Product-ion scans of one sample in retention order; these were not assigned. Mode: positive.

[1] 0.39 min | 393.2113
peaks = [(112.8957, 2350), (114.8930, 6528), (136.9405, 1552), (138.9387, 433), (212.8681, 432), (212.9713, 1273), (234.9160, 181), (292.8747, 1743), (294.8732, 10000), (294.9277, 495), (294.9721, 211), (310.8494, 454), (310.9539, 232), (319.0132, 252)]

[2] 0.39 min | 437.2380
peaks = [(112.8957, 7198), (114.8944, 10000), (136.9399, 3521), (166.9522, 7427), (272.8251, 4210), (281.0136, 6747), (294.8748, 5300), (308.8467, 4252), (338.8596, 6306), (338.8955, 6362), (339.0039, 7590), (339.1189, 4879), (354.8760, 4990), (354.9796, 5405)]

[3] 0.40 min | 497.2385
peaks = [(136.9401, 4485), (202.9673, 63), (218.9434, 3333), (234.9174, 2391), (300.9470, 1564), (316.9216, 4861), (317.9240, 60), (332.8958, 1245), (398.9249, 1862), (414.8974, 470), (497.2372, 10000)]

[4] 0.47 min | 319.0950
peaks = [(94.9296, 1561), (136.9402, 7103), (138.9386, 10000), (138.9989, 399), (160.9009, 431), (176.8736, 756), (218.9425, 3189), (220.9048, 816), (220.9412, 5571), (221.0296, 833), (233.0370, 1122), (234.9139, 1049), (236.9169, 2556), (274.9073, 2460)]

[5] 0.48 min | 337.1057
peaks = [(59.0628, 728), (112.8965, 656), (136.9388, 482), (138.9390, 1042), (140.9370, 525), (176.8749, 424), (178.8759, 369), (236.9149, 642), (238.9149, 854), (239.0618, 384), (255.0728, 396), (255.0979, 637), (292.8853, 754), (337.1070, 10000)]

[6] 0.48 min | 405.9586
peaks = [(105.0702, 1991), (106.0724, 1097), (121.0648, 1174), (122.0679, 936), (123.0697, 352), (268.1304, 564), (269.1294, 733), (284.0193, 648), (302.0374, 358), (346.0214, 5220), (361.9634, 471), (388.1842, 1777), (389.1873, 10000), (405.9622, 8701)]

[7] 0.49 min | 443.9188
peaks = [(112.8928, 198), (136.9387, 218), (136.9739, 399), (259.9529, 400), (293.9902, 345), (345.9578, 173), (345.9775, 231), (361.9679, 413), (383.9796, 6455), (384.1142, 243), (405.9521, 718), (407.9536, 988), (427.3286, 256), (443.9141, 10000)]

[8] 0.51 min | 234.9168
peaks = [(136.9403, 10000), (179.1069, 210), (234.9181, 2576)]

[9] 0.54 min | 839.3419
peaks = [(425.1376, 5059), (451.7301, 108), (453.1683, 10000), (839.3444, 1262)]

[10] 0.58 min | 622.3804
peaks = [(203.1467, 199), (219.1750, 5605), (267.1262, 200), (337.1072, 897), (387.1818, 916), (404.2046, 400), (425.1252, 180), (426.1445, 720), (437.1952, 445), (438.1945, 292), (453.1639, 516), (454.1638, 297), (605.3483, 180), (622.3792, 10000)]

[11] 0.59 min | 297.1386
peaks = [(105.0708, 561), (121.0296, 557), (133.0638, 9392), (149.0224, 10000), (150.0268, 9805), (151.0719, 682), (173.1304, 444), (205.0860, 942), (206.0892, 2154), (243.2125, 752), (279.1254, 1812), (279.1954, 644), (279.2303, 1358), (280.1650, 3372)]

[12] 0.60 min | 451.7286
peaks = [(275.2047, 767), (354.0794, 3191), (405.3314, 1241), (415.3154, 1549), (416.2984, 629), (416.3194, 10000), (417.3015, 2362), (433.3286, 963), (434.3260, 3052)]

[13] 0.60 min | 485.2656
peaks = [(71.0616, 2852), (279.2319, 142), (283.1690, 227), (284.1777, 126), (425.1100, 187), (425.1420, 274), (427.1442, 110), (431.3609, 111), (450.3247, 362), (450.3534, 203), (468.1552, 92), (468.3293, 138), (468.3586, 138), (485.2650, 10000)]

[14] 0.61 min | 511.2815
peaks = [(97.0766, 2000), (437.1919, 1925), (437.2114, 706), (451.0030, 130), (451.1559, 130), (453.1689, 10000), (475.3439, 134), (475.3849, 301), (493.3170, 273), (493.3797, 102), (494.2516, 102), (511.2826, 2795)]

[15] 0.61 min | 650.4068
peaks = [(119.0863, 222), (135.0825, 86), (203.1403, 77), (219.1743, 4822), (235.1865, 65), (281.1409, 100), (387.1809, 122), (415.2112, 1243), (425.1324, 139), (437.2170, 65), (453.1728, 354), (454.1550, 235), (454.1763, 585), (650.4073, 10000)]

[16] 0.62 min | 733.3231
peaks = [(318.3013, 1658), (319.0998, 287), (319.1321, 287), (319.1635, 151), (319.3069, 1048), (346.0267, 199), (415.2056, 375), (425.1542, 126), (432.2466, 398), (437.1941, 1050), (453.1680, 6772), (454.1699, 4802), (455.1693, 10000), (671.1030, 595)]

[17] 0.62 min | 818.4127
peaks = [(119.0854, 991), (135.0787, 203), (267.1208, 150), (281.1376, 519), (295.1190, 139), (387.1809, 2683), (397.1975, 146), (404.2066, 1749), (415.2130, 10000), (432.2403, 5645), (818.4138, 3596)]

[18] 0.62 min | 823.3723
peaks = [(409.1623, 2520), (437.1955, 10000), (453.1705, 556), (823.3708, 4158)]

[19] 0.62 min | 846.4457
peaks = [(119.0854, 1329), (135.0804, 465), (281.1386, 1133), (295.1179, 351), (397.2020, 369), (413.8946, 139), (415.2115, 10000), (432.2378, 5459), (846.4438, 2244)]

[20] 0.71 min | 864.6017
peaks = [(297.1320, 1277), (415.2126, 10000), (416.2130, 4634), (417.2202, 3921), (432.2371, 7124), (433.2342, 3337), (434.2407, 2126), (437.1938, 1523), (449.2410, 2343), (450.2361, 3557), (451.1556, 2734), (453.1682, 9775), (454.1725, 3677), (455.1729, 1140)]

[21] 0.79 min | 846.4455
peaks = [(119.0855, 840), (135.0800, 228), (281.1389, 702), (295.1177, 148), (397.2027, 180), (415.2127, 10000), (432.2394, 3193), (846.4459, 1829)]

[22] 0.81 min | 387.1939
peaks = [(83.0492, 259), (105.0692, 486), (175.0148, 2527), (227.0487, 367), (231.0778, 434), (257.0610, 207), (258.0603, 288), (275.0713, 793), (313.1208, 844), (314.1250, 2549), (327.0779, 187), (331.1320, 7344), (370.1863, 4998), (387.1936, 10000)]

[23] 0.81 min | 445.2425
peaks = [(59.0618, 1584), (194.1172, 63), (253.1961, 96), (271.2072, 60), (409.3095, 85), (427.3469, 100), (428.3745, 75), (445.2444, 10000)]

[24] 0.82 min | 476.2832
peaks = [(59.0622, 646), (119.0868, 430), (263.2317, 406), (281.2473, 1353), (299.2652, 419), (415.2151, 251), (417.2221, 425), (423.3459, 255), (441.2512, 256), (441.3621, 493), (459.2217, 590), (459.2844, 414), (459.3700, 1656), (476.2819, 10000)]

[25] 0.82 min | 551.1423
peaks = [(59.0622, 108), (136.9401, 373), (357.0493, 168), (453.1678, 10000), (491.1229, 3562), (533.3871, 118), (551.1455, 3691)]

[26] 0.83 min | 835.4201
peaks = [(287.1481, 230), (419.1824, 159), (420.1994, 381), (421.2199, 10000), (437.1943, 4880), (453.1697, 446), (467.1886, 245), (835.4131, 8535)]

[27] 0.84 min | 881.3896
peaks = [(437.1881, 148), (453.1703, 2028), (467.1837, 10000), (881.3901, 2761)]

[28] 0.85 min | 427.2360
peaks = [(59.0620, 2029), (89.0583, 65), (119.0878, 118), (135.1127, 62), (283.1701, 58), (363.3181, 66), (367.9994, 53), (391.3189, 190), (391.3481, 123), (409.3063, 84), (409.3268, 209), (410.2981, 84), (410.3136, 159), (427.2341, 10000)]

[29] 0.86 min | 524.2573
peaks = [(223.1690, 160), (249.1843, 103), (331.1314, 984), (339.0433, 156), (377.0922, 428), (387.1920, 679), (395.1038, 1500), (433.1580, 616), (450.1652, 109), (451.1661, 10000), (489.3614, 257), (507.2281, 812), (507.3684, 292), (524.2599, 2273)]

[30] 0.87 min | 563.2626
peaks = [(59.0623, 933), (453.1754, 89), (459.1770, 1005), (481.1815, 89), (481.2155, 99), (503.1328, 134), (503.2139, 129), (503.2781, 107), (503.3083, 486), (507.1979, 67), (527.0933, 170), (561.4777, 92), (561.5568, 85), (563.2695, 10000)]

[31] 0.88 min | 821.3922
peaks = [(407.1820, 8667), (423.1544, 230), (437.1946, 10000), (453.1672, 8125), (479.2332, 110), (543.1639, 322), (821.3870, 6313)]

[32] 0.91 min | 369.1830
peaks = [(83.0500, 989), (133.0645, 1338), (145.0996, 569), (158.0737, 327), (173.0967, 2128), (175.0152, 444), (219.1016, 1052), (219.1340, 282), (227.0486, 307), (257.0563, 716), (313.1225, 8760), (325.0118, 322), (351.2870, 499), (369.1866, 10000)]

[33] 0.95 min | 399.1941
peaks = [(83.0511, 268), (119.0862, 1688), (129.0734, 255), (147.0811, 234), (175.0161, 431), (227.0486, 942), (235.1483, 562), (283.1148, 516), (287.0687, 2092), (299.1626, 244), (317.1125, 1575), (338.9723, 498), (343.1327, 10000), (399.1965, 9448)]

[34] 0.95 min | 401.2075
peaks = [(59.0622, 5488), (88.1122, 1014), (89.1157, 588), (133.0656, 698), (159.1138, 551), (187.1122, 584), (188.1166, 424), (233.1181, 520), (234.1199, 567), (319.1114, 417), (345.1382, 801), (356.1774, 544), (383.2954, 542), (401.2084, 10000)]

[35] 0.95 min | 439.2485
peaks = [(111.0421, 518), (119.0850, 9125), (133.0645, 991), (261.1127, 6599), (305.1743, 923), (319.1516, 561), (375.3375, 553), (385.3181, 1242), (403.3211, 1917), (407.2369, 519), (421.2150, 469), (421.3329, 1550), (422.3253, 617), (439.2515, 10000)]

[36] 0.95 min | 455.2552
peaks = [(59.0626, 2668), (437.3518, 103), (453.7109, 95), (455.2561, 10000)]

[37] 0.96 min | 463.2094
peaks = [(59.0627, 1331), (342.0267, 195), (365.1319, 284), (365.1489, 278), (381.1087, 809), (381.1320, 143), (399.3269, 459), (409.3245, 244), (422.1762, 596), (427.3258, 397), (433.1959, 314), (445.3306, 346), (446.2350, 223), (463.2112, 10000)]

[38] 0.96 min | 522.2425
peaks = [(105.0701, 249), (119.0481, 172), (260.9920, 460), (265.1068, 220), (337.0247, 828), (385.1712, 419), (393.0867, 3525), (447.7247, 139), (449.1503, 10000), (466.1740, 239), (505.2207, 2625), (522.2468, 2563)]

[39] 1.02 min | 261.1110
peaks = [(88.1136, 956), (98.9755, 5376), (99.9774, 1244), (140.0014, 669), (158.9940, 713), (159.0335, 856), (160.0038, 715), (200.0616, 720), (200.9996, 641), (201.0679, 2039), (219.0904, 670), (226.1916, 851), (243.1772, 882), (261.1109, 10000)]

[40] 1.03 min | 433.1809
peaks = [(107.0863, 206), (119.0850, 3079), (120.0886, 1757), (129.0556, 205), (133.0647, 260), (135.0795, 1164), (136.0838, 767), (281.1396, 439), (282.1413, 722), (351.1021, 350), (392.1762, 201), (398.2072, 190), (415.2153, 209), (416.2155, 10000)]

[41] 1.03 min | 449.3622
peaks = [(59.0639, 2271), (133.0649, 2282), (260.9921, 1523), (337.0329, 2163), (351.0944, 1656), (389.3411, 2093), (393.0861, 10000), (403.3465, 2486), (403.3660, 2486), (413.3282, 1438), (413.3483, 4995), (431.3431, 3146), (431.3610, 5541), (432.3260, 2450)]

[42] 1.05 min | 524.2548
peaks = [(251.2000, 559), (265.1769, 646), (331.1322, 1646), (377.0930, 753), (387.1848, 1172), (395.1038, 2876), (433.1502, 826), (443.3532, 836), (450.1446, 1123), (451.1652, 10000), (471.3504, 575), (489.3591, 781), (507.2234, 3386), (507.3659, 1483)]

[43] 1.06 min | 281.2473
peaks = [(57.0733, 399), (109.1013, 338), (121.0264, 281), (122.0293, 336), (133.0648, 522), (135.0795, 619), (149.0226, 4548), (150.0265, 7100), (151.0274, 10000), (206.0884, 595), (207.0899, 1573), (235.2396, 466), (263.2392, 757), (281.2492, 1943)]

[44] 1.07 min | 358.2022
peaks = [(59.0632, 1174), (173.1317, 1043), (253.1445, 965), (256.9642, 6357), (281.2482, 1318), (291.2420, 844), (309.2023, 1620), (313.1455, 1533), (323.2585, 1171), (341.0954, 10000), (341.2175, 1287), (341.2489, 1434), (341.2744, 1512), (358.2027, 4739)]

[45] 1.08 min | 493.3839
peaks = [(59.0613, 1166), (184.0726, 2724), (231.1736, 1196), (335.1216, 3263), (433.1613, 3041), (439.3663, 2946), (451.1755, 1552), (457.3541, 961), (457.3708, 3641), (475.3202, 2696), (475.3843, 10000), (476.2411, 981), (476.3104, 1472), (493.3878, 7278)]

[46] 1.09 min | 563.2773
peaks = [(59.0621, 753), (149.0860, 78), (285.1617, 326), (335.1317, 88), (503.0842, 108), (503.2520, 108), (503.3153, 602), (509.3512, 73), (527.2995, 258), (527.4072, 184), (545.3260, 75), (545.4678, 75), (546.4077, 150), (563.2794, 10000)]

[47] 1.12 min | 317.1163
peaks = [(67.0541, 98), (81.0723, 105), (156.1457, 116), (208.1739, 103), (236.2435, 244), (240.2005, 99), (246.2299, 318), (256.9630, 378), (264.2419, 550), (281.2567, 383), (282.2514, 2495), (299.2565, 136), (300.2615, 1599), (317.1152, 10000)]

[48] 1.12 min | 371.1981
peaks = [(59.0623, 9395), (129.0554, 245), (143.0867, 307), (145.1023, 370), (157.0951, 508), (185.1286, 630), (185.1409, 249), (221.1574, 321), (268.2605, 1061), (275.2706, 448), (289.1482, 321), (353.2124, 457), (354.2782, 305), (371.1995, 10000)]

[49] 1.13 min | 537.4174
peaks = [(389.3359, 842), (391.2902, 881), (394.0951, 796), (400.1790, 811), (479.2101, 650), (483.3961, 676), (484.3780, 1041), (501.3952, 2893), (502.3919, 4429), (519.4086, 6724), (520.2430, 3901), (520.2773, 721), (520.4022, 1404), (537.4167, 10000)]

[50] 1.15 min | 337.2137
peaks = [(59.0625, 8394), (119.0861, 165), (131.0854, 91), (133.0619, 1017), (144.0941, 134), (157.1012, 190), (159.1153, 269), (169.0892, 104), (187.1108, 362), (201.0479, 113), (216.9462, 94), (279.0913, 670), (319.1760, 85), (337.2158, 10000)]

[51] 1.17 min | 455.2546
peaks = [(59.0626, 4014), (119.0848, 185), (335.1582, 197), (377.3522, 129), (391.3565, 362), (395.3626, 326), (397.2061, 153), (401.3343, 287), (414.2695, 115), (419.3572, 300), (437.3469, 171), (437.3746, 214), (438.3412, 279), (455.2563, 10000)]

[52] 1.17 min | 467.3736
peaks = [(71.0633, 620), (141.1286, 564), (151.1429, 506), (247.2086, 448), (307.2517, 721), (355.2466, 418), (389.3430, 1169), (395.3349, 881), (403.3517, 1309), (403.3675, 1008), (413.3409, 2700), (431.3576, 4421), (449.3671, 4329), (467.3699, 10000)]

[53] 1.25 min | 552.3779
peaks = [(104.1071, 307), (184.0727, 1117), (311.2589, 111), (476.3170, 654), (494.3273, 10000), (499.3787, 114), (517.3943, 370), (535.3972, 392), (552.3732, 2010)]

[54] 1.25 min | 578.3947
peaks = [(104.1078, 210), (184.0731, 1465), (502.3308, 663), (520.3409, 10000), (578.3949, 1460)]

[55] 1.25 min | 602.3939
peaks = [(104.1070, 217), (184.0726, 1116), (526.3302, 586), (544.3409, 10000), (602.3917, 1416)]

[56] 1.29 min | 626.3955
peaks = [(104.1068, 153), (184.0732, 772), (544.3265, 132), (550.3315, 485), (568.3399, 10000), (591.4601, 173), (609.4744, 149), (626.3898, 1423)]

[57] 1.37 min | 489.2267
peaks = [(59.0625, 1777), (105.0709, 530), (119.0838, 294), (120.0879, 123), (135.0844, 172), (249.1077, 154), (281.1463, 120), (303.2288, 138), (416.2185, 496), (454.3802, 130), (472.2754, 707), (472.2962, 351), (487.6777, 123), (489.2323, 10000)]

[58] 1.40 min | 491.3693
peaks = [(223.0551, 321), (271.2035, 159), (279.1162, 386), (319.0489, 385), (335.1763, 441), (375.1148, 1104), (377.2726, 153), (431.1777, 2401), (437.3471, 146), (455.3467, 252), (473.3665, 602), (474.3268, 172), (474.3929, 153), (491.3723, 10000)]

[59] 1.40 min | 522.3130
peaks = [(86.0976, 480), (104.1074, 2704), (105.1096, 1140), (124.9995, 503), (184.0733, 10000), (185.0763, 4431), (186.0771, 3235), (339.2814, 442), (504.3367, 7572), (520.6830, 645)]

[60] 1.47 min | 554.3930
peaks = [(184.0730, 3516), (478.3314, 474), (496.3414, 10000), (519.4072, 121), (554.3941, 1740)]

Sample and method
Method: reversed-phase LC-MS positive mode QTOF
Run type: pooled QC
Dataset: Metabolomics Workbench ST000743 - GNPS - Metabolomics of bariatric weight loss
